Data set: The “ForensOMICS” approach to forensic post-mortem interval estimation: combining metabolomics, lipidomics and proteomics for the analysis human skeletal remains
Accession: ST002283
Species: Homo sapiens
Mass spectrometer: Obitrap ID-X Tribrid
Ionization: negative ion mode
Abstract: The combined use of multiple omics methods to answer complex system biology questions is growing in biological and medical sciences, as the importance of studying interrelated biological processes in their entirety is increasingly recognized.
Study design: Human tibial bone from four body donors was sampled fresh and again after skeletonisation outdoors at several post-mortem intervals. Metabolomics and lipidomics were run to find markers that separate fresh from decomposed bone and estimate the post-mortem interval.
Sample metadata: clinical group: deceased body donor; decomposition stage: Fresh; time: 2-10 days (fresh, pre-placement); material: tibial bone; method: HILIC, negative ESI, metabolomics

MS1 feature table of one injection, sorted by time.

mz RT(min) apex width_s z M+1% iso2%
368.081 1.47 2.5e5 7 1 20 -
658.397 1.48 3.0e5 6 1 50 18
544.311 1.48 2.8e5 5 1 36 12
616.350 1.48 2.4e5 5 1 46 16
405.266 1.48 2.2e5 7 1 28 -
416.282 1.48 2.2e5 6 1 23 4
403.286 1.49 2.1e5 5 1 22 4
394.261 1.52 1.1e6 8 1 24 2
508.347 1.52 2.8e5 7 - - -
632.201 1.53 3.5e5 6 1 29 7
473.253 1.55 2.0e5 6 1 33 -
898.300 1.58 2.3e5 6 1 33 -
386.968 1.58 1.7e5 6 - - -
412.121 1.59 5.8e5 8 1 25 9
445.258 1.60 4.1e6 8 1 27 3
559.344 1.60 8.1e5 8 1 41 11
517.298 1.60 4.8e5 7 1 30 -
489.284 1.60 4.7e5 8 1 27 -
550.160 1.60 1.7e5 4 - - -
404.102 1.62 3.6e6 3 1 13 3
377.084 1.62 1.6e6 4 1 13 35
612.297 1.62 2.4e5 6 1 44 -
726.383 1.62 2.2e5 9 1 60 30
684.337 1.62 1.9e5 8 1 51 -
455.100 1.63 4.8e6 4 1 16 4
533.170 1.63 1.3e6 6 1 23 7
719.199 1.63 4.3e5 4 1 30 40
431.138 1.64 1.0e6 4 1 18 -
421.297 1.64 4.0e5 4 1 28 -
705.083 1.64 2.4e5 4 - - -
553.223 1.64 1.7e5 4 - - -
387.112 1.64 1.8e7 6 1 15 3
362.968 1.64 4.1e6 5 1 7 -
683.222 1.64 1.1e6 5 1 27 9
729.228 1.64 8.7e5 4 1 28 -
695.241 1.64 4.2e5 4 1 37 -
548.018 1.64 3.0e5 5 1 22 -
441.158 1.64 2.1e5 3 - - -
593.255 1.64 1.9e5 6 1 38 -
556.162 1.64 1.9e5 5 - - -
394.974 1.65 8.8e5 5 1 7 -
745.238 1.65 4.7e5 3 1 41 -
598.015 1.65 3.7e5 4 1 20 -
536.234 1.65 3.1e5 5 1 26 -
751.209 1.65 2.9e5 5 1 26 -
439.074 1.65 2.6e5 7 - - -
755.079 1.65 2.3e5 3 - - -
797.215 1.65 2.2e5 5 - - -
443.224 1.65 1.8e5 3 - - -
412.964 1.66 6.6e6 5 1 8 -
368.975 1.66 2.8e6 4 1 8 -
369.226 1.66 2.2e5 5 - - -
497.234 1.66 2.0e5 4 - - -
490.228 1.66 1.8e5 5 - - -
377.231 1.67 3.1e5 5 1 22 -
444.970 1.67 3.0e5 5 - - -
373.171 1.67 2.6e5 5 - - -
467.224 1.67 1.9e5 5 1 20 -
410.202 1.67 1.9e5 8 - - -
353.231 1.68 5.0e5 5 1 24 -
418.971 1.68 3.4e5 5 - - -
379.247 1.68 2.7e5 6 - - -
359.221 1.68 2.6e5 10 1 28 -
396.187 1.68 2.2e5 8 - - -
380.975 1.68 2.0e5 5 - - -
462.961 1.69 1.4e6 5 1 10 -
398.202 1.70 2.0e5 8 - - -
390.161 1.70 1.7e5 5 - - -
512.958 1.71 4.1e5 5 - - -
476.977 1.71 2.6e5 5 - - -
803.067 1.71 2.5e5 5 1 37 17
534.982 1.71 1.8e5 5 - - -
562.954 1.72 1.6e5 9 - - -
523.087 1.73 3.3e5 15 - - -
355.228 1.73 2.6e5 5 1 24 -
666.057 1.74 6.2e6 6 1 51 14
664.063 1.74 3.5e5 6 1 35 -
426.233 1.74 1.7e5 8 - - -
591.074 1.74 1.6e5 8 - - -
371.278 1.75 4.9e5 8 - - -
361.237 1.75 2.8e5 14 1 33 -
387.273 1.76 1.8e5 6 - - -
355.197 1.76 1.7e5 9 - - -
356.279 1.77 4.0e5 8 - - -
421.278 1.80 3.2e5 11 1 28 -
724.869 1.80 1.7e5 8 - - -
452.920 1.82 1.1e6 7 1 8 4
520.908 1.82 7.7e5 7 1 12 -
588.895 1.82 5.8e5 7 1 11 -
365.138 1.82 5.7e5 6 1 21 -
400.907 1.82 4.3e5 6 1 7 -
656.882 1.82 3.0e5 7 1 13 -
583.115 1.82 2.7e5 5 1 34 -
672.856 1.82 2.7e5 7 - - -
651.103 1.82 2.1e5 6 1 22 -
740.843 1.82 2.0e5 6 - - -
379.154 1.83 1.4e6 6 1 19 5
384.933 1.83 1.0e6 6 1 7 -
421.224 1.83 7.2e5 6 1 27 8
447.141 1.83 5.8e5 5 1 22 -
468.894 1.83 5.3e5 6 1 8 8
536.882 1.83 4.7e5 6 1 13 11
513.016 1.83 3.9e5 7 1 15 -
379.208 1.83 3.9e5 8 - - -
604.869 1.83 3.9e5 7 - - -
515.128 1.83 3.8e5 6 1 25 -
353.198 1.83 2.2e5 8 1 35 -
363.252 1.83 2.1e5 16 - - -
447.195 1.83 1.6e5 6 1 25 -
433.126 1.84 2.4e5 6 - - -
567.175 1.84 1.7e5 6 1 24 -
363.213 1.85 8.8e5 9 1 22 -
431.200 1.85 4.4e5 6 1 25 -
499.188 1.85 2.1e5 7 1 29 -
387.213 1.86 2.3e5 14 - - -
373.043 1.88 2.2e5 9 1 36 -
397.224 1.88 1.9e5 9 1 22 -
361.165 1.90 1.6e5 6 1 21 -
393.170 1.91 1.2e6 8 1 21 -
395.242 1.91 3.5e5 5 1 30 -
461.157 1.91 3.3e5 9 1 23 -
591.461 1.91 1.7e5 12 - - -
359.186 1.91 1.6e5 9 - - -
529.144 1.92 2.5e5 7 1 28 -
371.064 1.94 2.6e5 6 1 28 18
447.062 1.94 2.4e5 8 1 38 25
657.456 1.94 1.9e5 7 1 40 15
360.253 1.97 2.1e5 6 1 24 -
387.284 1.99 2.6e5 5 1 22 -
439.352 1.99 2.4e5 6 1 29 -
431.263 1.99 1.9e5 7 1 20 -
617.474 1.99 1.7e5 5 1 37 -
489.275 2.00 1.8e6 5 1 32 5
407.185 2.00 6.1e5 5 1 23 -
595.492 2.00 3.1e5 5 1 38 -
365.229 2.00 2.7e5 9 1 26 -
404.240 2.00 1.8e5 5 - - -
367.230 2.01 3.6e5 6 1 20 8
661.446 2.01 2.5e5 5 1 49 -
671.472 2.01 2.2e5 5 1 51 22
613.502 2.01 2.0e5 5 1 40 -
365.216 2.01 1.8e5 5 1 16 -
415.268 2.02 5.8e5 6 1 25 -
597.507 2.02 4.7e5 8 1 38 -
639.463 2.02 3.8e5 5 1 34 -
605.479 2.02 3.3e5 8 1 38 9
381.228 2.03 2.7e5 7 1 22 -
585.096 2.03 1.8e5 5 1 42 33
619.493 2.04 5.5e5 8 1 38 -
425.256 2.05 2.1e5 5 1 22 -
615.009 2.06 7.6e5 6 1 16 -
596.999 2.06 2.1e5 6 1 15 -
367.245 2.09 4.5e6 10 1 22 3
473.280 2.09 3.4e6 5 1 33 6
631.531 2.09 1.6e6 10 - - -
435.232 2.09 1.1e6 11 - - -
689.492 2.09 8.9e5 7 1 40 9
773.546 2.09 5.6e5 5 1 61 16
503.219 2.09 4.1e5 12 1 30 -
439.268 2.09 4.0e5 9 1 24 -
383.218 2.09 3.5e5 11 1 19 -
381.245 2.09 3.1e5 6 1 22 -
637.482 2.09 2.2e5 10 1 55 -
353.214 2.09 1.9e5 12 - - -
451.206 2.09 1.7e5 11 1 26 -
469.282 2.09 1.7e5 5 1 20 -
825.466 2.09 1.6e5 8 - - -
621.505 2.10 3.0e6 7 1 41 9
757.479 2.10 3.0e5 8 - - -
599.523 2.11 7.2e6 6 1 40 9
399.182 2.11 3.4e5 10 1 30 5
943.751 2.11 2.7e5 6 1 63 24
489.275 2.12 2.0e6 5 1 29 6
632.534 2.12 7.1e5 10 1 29 8
745.617 2.12 5.6e5 12 1 55 21
357.216 2.12 2.0e5 6 1 21 34
1011.738 2.12 1.7e5 6 1 73 -
384.235 2.12 1.7e5 7 1 21 -
484.308 2.12 6.1e5 9 1 27 4
598.394 2.12 4.0e5 12 1 44 -
703.570 2.12 3.2e5 12 1 54 22
638.534 2.12 2.7e5 5 1 49 12
436.235 2.12 2.4e5 11 1 16 -
571.206 2.14 2.3e5 12 - - -
406.255 2.16 1.8e5 7 1 27 -
681.001 2.16 3.8e5 6 1 20 -
419.048 2.16 2.5e5 8 1 32 -
665.006 2.16 2.0e5 5 1 21 -
616.985 2.16 1.6e5 6 - - -
394.294 2.22 2.6e5 5 1 21 -
715.002 2.24 2.0e5 5 1 19 -
599.318 2.28 2.8e5 6 1 29 10
626.367 2.34 1.8e5 5 1 51 19
659.505 2.35 5.4e5 5 1 51 19
773.591 2.35 3.0e5 6 1 58 25
395.218 2.35 2.9e5 5 1 25 -
512.281 2.35 1.9e5 5 1 36 10
731.544 2.35 1.8e5 5 1 63 23
524.297 2.36 2.4e5 16 1 31 -
447.062 2.40 3.1e5 6 1 33 22
653.403 2.40 2.0e5 6 1 38 -
540.328 2.41 4.7e6 6 1 28 6
691.395 2.41 2.5e5 6 1 43 39
608.316 2.42 4.3e5 6 1 35 7
676.303 2.42 1.9e5 6 1 34 -
718.414 2.43 2.0e5 6 1 42 12
701.424 2.44 7.8e5 7 1 41 12
655.418 2.44 5.2e5 6 1 46 12
368.081 2.45 3.3e5 59 - - -
707.544 2.46 5.2e5 5 1 51 19
629.452 2.46 2.6e5 4 1 51 -
635.505 2.47 3.3e6 5 1 47 15
607.471 2.47 1.8e6 3 1 45 -
566.344 2.47 1.3e6 7 1 36 -
749.591 2.47 9.9e5 5 1 55 21
371.219 2.47 8.6e5 5 1 22 3
488.282 2.47 8.2e5 5 1 35 5
403.156 2.47 4.2e5 5 1 33 8
452.276 2.47 3.7e5 6 1 26 7
602.368 2.47 3.5e5 5 1 49 15
439.206 2.47 2.4e5 5 1 29 -
677.552 2.47 1.7e5 5 1 45 -
379.267 2.49 6.9e5 15 1 23 3
479.328 2.49 4.5e5 5 1 36 -
381.274 2.49 2.1e5 6 1 23 -
419.255 2.49 2.1e5 5 1 24 -
422.325 2.49 1.9e5 5 - - -
353.141 2.49 1.3e6 4 1 27 -
478.292 2.49 6.1e5 7 1 25 -
439.304 2.49 5.3e5 5 1 29 4
633.486 2.50 5.4e5 3 1 49 -
661.521 2.52 1.0e6 5 1 47 11
775.607 2.53 3.0e5 5 1 52 -
397.234 2.53 2.7e5 5 1 26 -
514.297 2.53 2.6e5 5 1 31 -
659.502 2.53 2.6e5 4 1 49 -
583.470 2.53 1.8e5 4 1 47 -
609.486 2.54 2.9e5 4 1 49 -
377.271 2.55 1.6e7 11 1 26 2
416.372 2.55 6.3e6 5 1 29 4
405.266 2.55 2.4e6 4 1 23 3
524.334 2.55 2.0e6 5 1 24 4
658.397 2.55 8.1e5 18 - - -
616.350 2.55 5.5e5 17 - - -
691.534 2.55 3.8e5 10 1 52 16
569.334 2.55 3.6e5 13 1 40 15
403.286 2.55 3.4e5 12 1 22 -
397.087 2.55 2.0e5 6 1 20 -
379.156 2.56 2.3e6 7 1 26 5
559.471 2.56 1.8e6 4 1 35 7
611.505 2.56 1.1e6 7 1 49 14
544.311 2.56 8.6e5 9 1 35 10
725.591 2.56 2.8e5 7 1 48 15
464.282 2.56 2.6e5 7 1 33 -
437.265 2.56 2.4e5 5 1 36 -
588.263 2.56 2.1e5 6 1 44 13
439.340 2.56 1.8e5 4 1 25 -
550.349 2.57 2.6e5 5 1 34 18
494.358 2.57 2.0e5 9 1 24 -
398.130 2.58 2.0e5 6 1 30 31
554.344 2.59 2.7e5 6 1 35 -
436.281 2.60 4.5e6 5 1 23 5
367.242 2.60 8.9e5 12 1 24 45
499.362 2.60 3.4e5 6 - - -
572.255 2.60 1.7e5 5 - - -
526.349 2.61 9.9e5 5 1 33 4
353.181 2.61 6.4e5 5 1 22 18
525.377 2.61 5.6e5 7 1 30 7
504.268 2.61 3.6e5 5 1 22 -
481.329 2.61 2.2e5 14 - - -
462.297 2.62 1.5e6 6 1 24 4
463.340 2.62 6.4e5 5 1 37 -
581.137 2.62 3.0e5 6 1 50 36
351.184 2.62 2.1e5 5 - - -
413.244 2.62 1.9e5 4 1 25 35
352.188 2.62 1.7e5 5 - - -
508.347 2.63 2.0e5 14 - - -
552.364 2.65 7.0e5 7 1 35 7
637.520 2.66 4.1e5 3 1 47 13
367.156 2.66 2.7e5 4 1 15 48
405.172 2.66 2.5e5 4 1 33 -
751.606 2.66 1.8e5 3 1 51 -
431.187 2.77 1.9e5 5 1 38 -
663.535 2.79 1.5e6 3 1 48 17
777.622 2.79 3.6e5 3 1 57 18
516.313 2.79 3.4e5 3 1 33 -
481.329 2.79 2.3e5 4 1 33 39
735.575 2.79 1.9e5 3 1 57 23
399.250 2.79 1.9e5 4 1 31 -
568.359 2.80 7.4e6 7 1 31 6
379.267 2.80 9.7e5 13 1 21 -
383.289 2.80 4.0e5 5 1 27 -
369.239 2.80 4.0e5 5 - - -
565.445 2.80 2.3e5 5 1 43 9
491.357 2.81 4.8e6 18 1 38 8
636.347 2.81 8.1e5 7 1 32 9
704.334 2.81 4.5e5 6 1 34 14
511.471 2.81 4.3e5 3 1 35 -
587.504 2.81 4.0e5 4 1 49 21
403.286 2.81 3.5e5 12 1 32 -
374.130 2.81 2.3e5 4 1 27 34
840.308 2.81 1.9e5 6 1 34 -
355.156 2.82 2.6e6 5 1 24 -
449.310 2.82 2.2e6 20 1 30 -
419.318 2.82 5.2e5 14 1 38 -
564.264 2.82 2.4e5 4 1 32 -
494.358 2.82 2.1e5 7 1 34 -
511.173 2.82 1.8e5 16 - - -
537.486 2.83 5.0e5 3 1 39 -
772.321 2.83 2.5e5 7 1 50 -
465.302 2.85 1.5e6 6 1 31 -
513.377 2.85 2.1e5 6 1 36 -
477.323 2.85 2.0e5 5 1 32 -
471.378 2.86 2.0e5 5 1 27 -
480.307 2.87 1.1e7 5 1 26 4
548.295 2.87 9.3e5 5 1 28 -
591.460 2.87 5.7e5 8 1 45 8
616.282 2.87 4.0e5 5 1 29 8
450.296 2.87 3.8e5 7 - - -
812.581 2.87 2.7e5 6 1 49 15
1003.668 2.87 2.6e5 4 1 44 17
685.486 2.87 2.4e5 9 - - -
594.375 2.87 2.0e5 7 1 33 -
752.256 2.87 1.7e5 5 1 32 -
591.387 2.87 1.7e5 5 1 33 -
384.933 2.87 4.9e5 13 1 6 -
684.269 2.87 2.7e5 5 1 27 -
506.323 2.89 2.8e5 5 1 34 -
617.352 2.89 2.5e5 15 1 35 -
530.358 2.89 2.3e5 6 - - -
580.528 2.89 2.3e5 5 1 42 -
477.156 2.89 2.2e5 8 1 28 38
475.155 2.89 1.8e5 9 - - -
417.221 2.89 1.7e5 6 1 21 -
377.271 2.90 2.1e7 10 1 26 2
563.502 2.90 8.0e6 4 1 39 8
381.172 2.90 4.2e6 8 1 26 4
613.520 2.90 2.7e6 5 1 40 12
405.266 2.90 1.2e6 7 1 22 -
544.311 2.90 1.1e6 10 1 35 11
691.534 2.90 5.2e5 11 1 55 15
727.607 2.90 4.8e5 4 1 57 20
452.921 2.90 4.7e5 14 - - -
641.515 2.90 3.9e5 5 1 43 15
496.339 2.90 3.9e5 4 1 22 -
569.334 2.90 3.5e5 13 1 39 13
585.484 2.90 3.4e5 5 1 40 -
590.279 2.90 3.4e5 8 1 45 13
405.302 2.90 3.0e5 9 1 25 -
520.908 2.90 2.9e5 15 1 13 -
685.560 2.90 2.6e5 5 1 46 15
455.248 2.90 2.4e5 7 1 20 9
397.087 2.90 2.3e5 11 1 23 -
379.177 2.90 2.2e5 6 1 24 -
646.424 2.90 2.1e5 6 - - -
494.292 2.90 1.8e5 6 1 42 -
527.287 2.90 1.8e5 12 1 47 -
467.300 2.90 1.6e5 8 1 21 -
370.294 2.91 7.0e5 5 1 22 -
509.328 2.91 5.3e5 9 1 38 -
496.373 2.91 2.5e5 5 1 27 -
365.279 2.91 2.1e5 4 1 24 -
526.865 2.91 1.7e5 15 - - -
479.318 2.92 3.9e5 5 - - -
605.403 2.92 2.8e5 5 1 35 -
400.146 2.92 2.5e5 8 1 31 33
458.877 2.92 1.8e5 15 - - -
367.242 2.95 1.1e6 5 1 21 -
360.266 2.95 2.5e5 4 1 27 40
711.502 2.95 2.1e5 8 1 58 15
659.399 2.96 3.5e5 16 - - -
589.517 2.96 2.2e5 5 - - -
552.365 2.97 2.6e5 6 1 31 -
481.328 2.97 2.6e5 5 1 33 47
639.536 2.97 2.6e5 4 1 50 -
577.445 2.97 2.5e5 5 1 41 -
407.187 2.97 2.2e5 4 1 24 -
655.156 2.98 8.7e5 5 1 52 36
537.377 3.01 1.8e5 7 1 46 15
464.312 3.09 2.4e6 6 1 25 4
532.300 3.10 2.2e5 6 1 29 6
554.380 3.11 3.7e5 6 1 33 6
369.299 3.15 2.3e5 5 1 23 -
521.382 3.27 5.9e5 8 1 37 7
593.476 3.29 4.7e5 9 1 38 12
515.349 3.35 1.4e6 6 1 31 32
658.397 3.35 6.0e5 10 1 45 -
394.261 3.35 5.4e5 10 1 23 -
542.367 3.35 4.9e5 8 1 33 7
508.347 3.35 3.1e5 21 - - -
481.328 3.35 3.0e5 9 1 36 -
588.895 3.35 1.8e5 145 1 15 -
525.377 3.36 1.3e6 5 1 37 6
367.242 3.36 1.1e6 8 1 20 39
439.352 3.36 2.0e5 7 1 31 23
526.864 3.36 1.8e5 9 1 13 -
378.916 3.36 1.7e5 16 - - -
544.311 3.37 4.3e5 8 - - -
390.890 3.37 2.4e5 10 - - -
403.286 3.37 1.7e5 9 1 27 -
